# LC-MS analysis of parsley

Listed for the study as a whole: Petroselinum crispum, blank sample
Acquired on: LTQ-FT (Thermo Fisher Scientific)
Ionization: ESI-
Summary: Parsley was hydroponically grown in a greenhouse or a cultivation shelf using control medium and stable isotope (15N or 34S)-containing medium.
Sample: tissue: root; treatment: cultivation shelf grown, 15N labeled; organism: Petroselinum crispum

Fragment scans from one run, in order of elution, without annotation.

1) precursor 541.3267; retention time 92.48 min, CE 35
332.3945:25 339.1911:20 431.1262:30 473.4052:30 479.2051:45 481.4284:999 503.0963:24 523.3354:241

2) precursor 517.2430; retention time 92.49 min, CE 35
203.1880:137 373.4507:140 389.4502:260 417.5012:236 429.4702:224 435.4482:167 443.4980:352 449.2213:355 455.2646:123 457.2598:166 459.1174:224 463.4015:999 471.1431:223 473.0634:331 489.7164:726 496.9536:130 498.9234:490 499.5692:921

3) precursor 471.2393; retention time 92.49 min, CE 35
287.0866:252 295.2857:999 311.2160:469 341.2186:302 355.1748:208 391.2841:190 399.3670:120 409.4854:353 411.1322:131 413.3538:130 425.2022:504 426.0981:289 427.2010:764 429.0680:138 435.3243:248 452.5196:379 453.4428:805 455.3199:145

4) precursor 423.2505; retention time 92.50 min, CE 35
219.0189:36 255.2654:999 377.0678:42 379.3192:50 405.3080:135 406.2380:20

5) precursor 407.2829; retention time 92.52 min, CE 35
343.3823:69 389.3546:999

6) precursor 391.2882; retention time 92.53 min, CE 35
192.2060:26 293.3217:36 306.9875:28 315.1288:34 317.2039:26 319.7874:31 327.3311:226 329.2986:54 331.0854:64 337.3630:70 345.2934:999 347.2610:92 355.1237:41 371.4297:24 372.7861:78 373.3971:774 374.2864:159 375.3524:41

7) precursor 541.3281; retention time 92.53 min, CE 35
273.0573:28 481.3818:999 494.7908:33 495.6885:28 496.9966:51 523.1148:71 523.7252:50

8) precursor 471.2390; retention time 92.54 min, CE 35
247.0885:116 269.0083:116 287.2018:157 295.2023:726 305.1335:201 311.1525:609 327.1553:124 341.3989:230 365.4249:120 390.9901:170 409.4663:841 424.8661:340 426.3430:616 427.3077:856 435.2688:214 452.2898:355 453.3419:999 454.1684:240

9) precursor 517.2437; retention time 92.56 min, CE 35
333.0834:258 349.1140:155 351.1745:155 385.4541:145 429.0164:87 436.5067:452 443.0765:123 447.3573:96 454.5070:276 461.4526:203 462.2612:72 463.4982:999 465.5445:102 471.1527:124 473.4675:564 485.4031:485 497.0186:93 499.2756:671

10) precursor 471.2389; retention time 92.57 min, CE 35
229.1721:140 251.2290:157 287.2532:160 295.2493:935 305.3482:122 311.2518:715 341.0276:307 391.4062:131 399.4738:122 409.4174:787 415.2445:176 425.2719:282 426.3120:668 427.3366:759 435.3531:379 452.3904:299 453.3860:999 456.5329:273

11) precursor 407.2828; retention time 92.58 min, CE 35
329.3243:34 343.4037:105 389.3499:999

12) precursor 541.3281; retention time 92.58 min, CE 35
481.3397:999 495.5897:25 523.3080:124

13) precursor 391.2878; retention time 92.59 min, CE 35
265.1241:21 326.1839:22 327.3918:177 337.1859:48 345.3178:999 347.1613:60 372.6831:117 373.3817:425 375.4361:34

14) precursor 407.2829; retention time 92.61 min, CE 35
329.3070:28 343.4187:77 389.4274:999

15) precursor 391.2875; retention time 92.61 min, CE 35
177.0417:38 291.2037:22 327.2503:103 337.3054:79 345.2369:999 373.2838:584 374.3675:27 375.3416:35

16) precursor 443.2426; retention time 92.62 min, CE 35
235.2756:92 265.1705:125 277.0428:306 292.8865:111 329.4025:149 339.3174:241 353.3325:344 363.4054:190 387.4556:999 388.3367:99 390.2930:98 397.1962:246 399.2264:539 407.3963:248 415.6519:181 424.6541:329 425.3920:566 427.8908:130

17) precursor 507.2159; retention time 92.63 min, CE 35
215.0042:102 254.0663:109 285.0164:82 308.2019:61 408.4525:62 415.4962:62 417.4116:108 419.4921:59 434.9740:88 445.3048:69 460.5200:259 461.5160:238 463.3364:999 464.2869:88 471.2618:400 489.1215:744 489.8706:174 498.9859:135

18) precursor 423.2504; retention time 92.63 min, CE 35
149.0502:172 183.1882:84 219.1886:703 238.1298:216 269.1224:295 294.2764:147 323.1420:77 339.2939:186 345.3971:84 357.2267:167 361.6712:245 365.9319:92 376.8819:160 379.3234:515 386.1086:82 388.0541:97 389.3044:103 405.2251:999

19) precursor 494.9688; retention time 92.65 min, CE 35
431.0106:999 477.2178:27

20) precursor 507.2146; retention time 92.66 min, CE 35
249.1239:94 325.3629:82 355.2693:78 407.4587:71 409.4681:130 416.9683:157 443.2312:135 444.2806:52 445.1508:78 459.0655:98 461.3650:299 463.3568:999 464.2039:212 471.4580:134 488.8065:224 489.5810:104 490.5219:80 497.4729:41

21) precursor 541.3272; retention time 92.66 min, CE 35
385.2996:23 392.3539:21 457.9963:25 481.3481:116 482.3605:999 496.2240:52 497.0815:59 498.4117:65 500.5737:24 524.4326:65 525.1342:21

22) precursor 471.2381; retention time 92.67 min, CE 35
205.2553:306 269.2262:310 288.3137:174 295.2865:311 296.3391:679 355.2988:500 409.3255:233 410.3749:458 412.3853:215 426.2181:641 427.3546:518 428.2399:672 434.2228:328 436.3879:284 443.3283:375 453.4936:322 454.3055:999 457.3535:344

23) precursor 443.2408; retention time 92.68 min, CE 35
151.0051:279 168.8388:168 170.8183:181 193.1070:263 277.2607:232 293.1517:296 315.0559:252 324.0247:236 326.8000:212 335.3970:163 353.2508:338 389.2766:239 397.1925:875 398.1081:183 399.2862:999 407.1082:395 415.7170:165 425.2018:669

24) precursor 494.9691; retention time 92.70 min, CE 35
431.1181:999 456.3698:24 477.3454:37

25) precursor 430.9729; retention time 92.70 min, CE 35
169.0079:999 230.9766:134 257.0453:157 269.0541:194 281.0822:894 315.1521:93 327.2144:75 330.9854:85 353.4156:114 357.6796:129 371.1890:187 384.1085:326 387.1500:189 391.1166:108 400.8977:170 412.2679:372 413.3513:574 415.3079:122

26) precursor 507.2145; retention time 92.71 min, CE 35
307.2683:111 380.3684:90 405.7909:74 409.4134:68 423.2359:113 434.1591:105 435.2169:73 445.5130:90 460.7870:859 461.5235:369 463.4714:996 464.2886:71 465.7456:76 470.3078:132 471.2994:119 489.0452:999 490.4909:121 492.0868:74

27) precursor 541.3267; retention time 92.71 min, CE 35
482.3569:999 496.8781:99 498.1800:24 524.5974:67

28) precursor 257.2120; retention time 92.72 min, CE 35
125.0423:23 148.8701:30 161.1726:47 165.1816:42 169.1955:42 172.9754:65 195.0526:35 213.1093:331 221.1658:26 234.0573:26 239.0680:999 241.2775:85 242.1482:21

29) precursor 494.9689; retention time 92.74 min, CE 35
431.1014:999 458.1416:21 477.2796:30

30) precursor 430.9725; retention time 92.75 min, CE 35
168.9720:658 257.2187:57 263.1939:84 269.3092:143 281.0964:999 340.3906:194 341.1955:84 357.0706:291 359.1991:75 371.4265:150 385.1180:64 387.4568:88 389.3101:104 391.1289:108 411.2321:141 412.4969:378 413.2275:236 414.0827:61

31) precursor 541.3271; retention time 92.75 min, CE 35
481.7604:224 482.4174:999 496.1270:40 498.4093:23 523.5974:22 524.5051:28

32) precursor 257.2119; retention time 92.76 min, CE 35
75.9431:57 99.0953:43 126.8913:105 169.0515:42 178.9560:86 184.9121:164 195.0933:330 197.0634:80 202.7918:49 211.2299:658 212.2409:21 213.0823:588 225.1491:33 227.1948:100 228.8765:100 239.1467:999 241.0375:173

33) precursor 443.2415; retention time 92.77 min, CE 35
179.0034:228 241.2901:150 277.2097:230 287.0594:125 293.1186:246 323.8260:461 336.1792:130 337.3867:197 353.3666:551 374.1148:150 387.4493:999 388.3845:215 397.2230:268 399.2195:433 407.0747:129 425.1892:963 425.9867:240 437.0592:140

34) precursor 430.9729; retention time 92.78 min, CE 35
153.0551:80 164.9612:75 168.9513:812 231.1912:205 261.8881:73 269.1397:248 281.0318:707 303.2920:118 335.0356:185 339.2459:159 371.4212:128 373.0942:65 387.2500:230 395.3198:75 399.2429:67 403.3847:84 413.3161:999 416.0852:84

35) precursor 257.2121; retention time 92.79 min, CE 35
98.8981:42 124.9853:71 131.1145:52 174.1777:80 179.2204:52 183.0762:42 187.0084:31 191.1024:31 195.0355:145 198.9944:154 211.2296:565 213.1419:266 215.1933:55 221.0949:86 229.0756:211 239.0726:999 241.1003:130

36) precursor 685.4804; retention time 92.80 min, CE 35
255.2334:339 256.2751:33 279.3195:999 280.2760:232 410.2784:40 423.2906:251 424.3136:36 443.1671:40 444.0903:104 447.4427:32 482.1785:67 552.2547:36 623.8287:49 625.4957:49 640.5679:100 642.7433:31 668.2358:74 669.6627:65

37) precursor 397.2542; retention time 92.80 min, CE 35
163.0766:83 171.1757:147 186.7924:86 194.8677:334 210.9689:213 293.0455:158 311.2329:225 313.3374:143 325.3021:129 333.0308:98 341.3417:65 351.3887:146 353.1401:453 367.3145:151 368.0552:78 377.0164:206 379.3355:999 380.1839:212

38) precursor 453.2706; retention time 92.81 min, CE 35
245.2305:35 260.1451:25 288.1335:25 314.0155:23 366.3032:25 374.3784:33 381.1740:27 382.8409:44 391.3871:28 397.3145:25 407.8867:999 409.2110:34 410.3583:108 435.9543:292 436.9125:34

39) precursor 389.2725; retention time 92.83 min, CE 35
343.2238:31 371.3589:999 372.2740:122 373.3713:137

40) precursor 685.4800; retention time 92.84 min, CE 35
255.2672:376 256.3109:38 279.2924:999 304.3088:29 347.3290:45 405.1517:32 409.3143:50 410.1646:38 423.3018:171 429.3635:63 443.3257:106 444.2994:92 512.4930:83 608.6303:26 622.7744:49 626.2237:44 640.4772:83 668.3448:44

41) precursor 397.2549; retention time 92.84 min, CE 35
201.9501:105 239.2973:26 257.2449:30 282.9498:57 297.1263:23 299.3607:53 317.2255:42 319.2607:109 323.0708:28 343.3599:691 345.3510:24 351.2756:80 352.2795:71 353.7146:84 369.6845:39 379.2501:999 380.1738:69 381.1906:30

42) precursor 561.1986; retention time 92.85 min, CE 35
198.9676:141 226.0415:164 327.1445:212 381.9047:393 463.4310:404 473.0359:293 477.3011:188 484.5408:288 501.3444:320 513.5726:153 515.1463:609 515.7679:149 517.5881:667 524.7706:256 525.4001:999 530.5789:476 541.0048:249 543.8942:623

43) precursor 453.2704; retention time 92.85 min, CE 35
407.6994:149 408.3583:999 410.3475:52 436.2605:42

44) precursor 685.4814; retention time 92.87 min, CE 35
279.2651:999 423.4225:201 424.4272:162 430.1107:20 432.9893:52 443.2975:73 444.2116:118 448.4927:25 532.9471:37 592.3031:20 601.9492:35 610.2986:29 622.1313:21 640.4849:21 642.5047:49 668.3943:86 677.9235:33

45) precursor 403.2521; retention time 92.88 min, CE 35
148.9314:53 218.7446:42 262.1456:35 289.0168:38 300.9880:67 323.0494:37 331.2007:48 339.3004:226 345.1576:38 357.2310:300 359.1151:299 359.7423:48 373.3916:46 375.2521:49 382.8394:27 385.2679:999 387.3911:794 394.9171:29

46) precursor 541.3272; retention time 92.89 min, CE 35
248.8950:22 369.1557:23 418.3257:23 481.3637:73 482.5578:159 483.4299:999 497.0645:135 497.9287:22 499.3799:72 516.7558:32 525.2838:199

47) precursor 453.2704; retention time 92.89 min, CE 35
408.2823:999 410.3057:27 435.8745:36

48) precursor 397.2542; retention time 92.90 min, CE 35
138.9710:96 163.1432:163 173.1204:99 194.8540:265 253.2693:77 299.1583:136 313.1030:511 325.3977:838 329.3457:360 331.3179:100 332.2079:173 351.1928:412 353.3363:873 355.3897:84 379.1457:999 380.0999:268 381.3025:420 382.1014:151

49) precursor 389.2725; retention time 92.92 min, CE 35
343.3607:28 371.3375:999 372.3447:142 373.3634:91

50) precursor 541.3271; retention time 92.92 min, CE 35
159.1887:27 273.1165:34 301.0660:21 344.3914:45 441.2566:56 471.3774:55 481.3587:90 482.4382:165 483.4558:999 496.8051:89 497.8524:52 498.4932:37 499.4185:25 501.1954:26 503.9329:50 507.2947:28 525.2839:176

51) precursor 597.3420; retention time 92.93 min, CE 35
249.1680:173 255.0295:111 371.1457:83 373.1357:66 389.3613:65 409.3108:68 434.3326:72 464.4641:119 533.3857:57 551.0226:146 552.5961:92 553.3920:134 561.3532:97 567.3801:66 579.4054:999 580.5028:75 581.1713:107 590.9133:57

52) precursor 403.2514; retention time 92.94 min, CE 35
132.9121:67 152.9946:89 187.1467:62 209.1048:68 251.1391:54 311.2688:100 323.0907:123 339.2614:183 344.3516:190 357.0426:267 357.6676:128 359.3052:235 362.8967:106 369.4196:127 371.1414:85 385.2893:999 386.1937:56 387.3559:899

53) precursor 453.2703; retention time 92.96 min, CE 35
407.3420:999 435.0609:63

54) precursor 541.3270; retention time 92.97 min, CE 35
256.3196:31 309.2992:23 332.1695:22 371.1395:24 481.4402:28 482.3882:145 483.3868:999 497.9767:25 499.3430:25 500.9002:52 523.3039:26 525.6279:46

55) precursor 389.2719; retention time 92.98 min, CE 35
343.3123:44 371.3521:999 372.3148:132 373.3010:170

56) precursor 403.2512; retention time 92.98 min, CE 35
135.0459:62 162.9307:54 173.0870:42 212.8382:50 229.2140:85 313.2682:71 339.3610:134 341.1724:49 347.2215:126 349.3733:55 356.9671:227 359.3431:264 369.2826:55 375.3862:98 384.3829:62 385.3043:999 387.4602:704 389.3052:45

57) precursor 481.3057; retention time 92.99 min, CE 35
225.0735:23 255.3170:999 435.3844:83 463.3698:46

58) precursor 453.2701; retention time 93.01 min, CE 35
407.3934:999 435.0143:54

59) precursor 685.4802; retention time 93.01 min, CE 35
255.2634:999 265.8961:37 269.1365:46 414.9226:25 423.4036:500 429.3539:58 443.1868:247 555.4940:77 570.5758:28 589.2482:38 607.0856:42 625.6536:25 633.7723:45 638.8069:121 641.6351:96 649.8170:48 667.0584:75 668.2056:100

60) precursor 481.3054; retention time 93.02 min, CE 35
225.0427:33 255.2684:999 463.3322:26

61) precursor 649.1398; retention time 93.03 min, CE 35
201.2213:67 444.2996:123 458.2641:104 460.8707:124 503.3290:130 516.0851:68 519.3038:60 536.5071:58 548.2595:120 561.4538:58 571.4162:120 574.0482:99 603.3310:170 605.2833:999 613.1871:69 630.6165:193 631.5657:252 643.0467:64

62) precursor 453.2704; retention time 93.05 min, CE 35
407.3319:999 435.3614:38

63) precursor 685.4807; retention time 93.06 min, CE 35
279.3375:999 423.3232:136 558.9703:21 617.4309:36 649.4750:29 666.8885:32 667.5827:39 668.7486:70

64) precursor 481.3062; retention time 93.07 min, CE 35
225.0771:33 255.3110:999 435.0353:33 463.2858:30

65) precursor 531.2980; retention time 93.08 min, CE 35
244.0202:61 267.0325:107 271.2667:58 325.2337:41 326.9034:61 351.2823:33 381.9044:29 383.1047:52 396.0621:43 415.3221:36 439.2875:50 468.9156:38 481.4495:999 487.3661:122 496.2867:251 501.5215:33 513.3683:128 514.3953:99

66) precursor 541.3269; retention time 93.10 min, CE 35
481.3884:999

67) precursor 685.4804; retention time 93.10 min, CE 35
255.3010:999 263.0914:43 291.2454:35 355.0649:34 405.3685:68 423.3924:286 429.4301:58 443.2625:71 477.5040:39 507.2415:36 611.6017:42 612.4492:30 627.4601:35 639.4529:61 641.4052:33 649.4509:44 667.3378:72 668.3915:36

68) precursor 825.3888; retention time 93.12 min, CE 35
494.2767:400 505.7418:305 515.4272:498 533.3855:676 567.3244:999 685.5980:254 711.7636:293 728.6329:769 729.5524:518 747.6245:931 763.5256:485 773.3132:279 781.1830:992 786.8265:243 787.6667:302 788.5822:546 806.8691:350 807.5032:610

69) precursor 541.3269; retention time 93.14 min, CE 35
481.3737:999

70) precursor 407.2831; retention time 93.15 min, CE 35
343.3964:76 389.3811:999

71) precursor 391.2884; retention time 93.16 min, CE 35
247.0533:23 255.2486:30 316.9472:33 327.3849:187 337.2741:90 345.2097:999 347.3295:58 372.2678:34 373.2975:651 374.1780:97 375.4013:51 376.4018:21

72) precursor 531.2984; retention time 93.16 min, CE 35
207.1200:25 242.9177:47 281.2658:99 341.0917:57 351.3313:25 355.1766:40 373.3163:20 381.1763:20 435.9095:31 481.3157:999 494.4150:59 495.3974:137 496.1385:283 497.2294:57 499.3743:22 513.4901:37 514.3054:66 529.6275:21

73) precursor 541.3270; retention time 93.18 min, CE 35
481.3748:999

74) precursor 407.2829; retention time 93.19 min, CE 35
329.3148:41 343.3822:103 389.3436:999
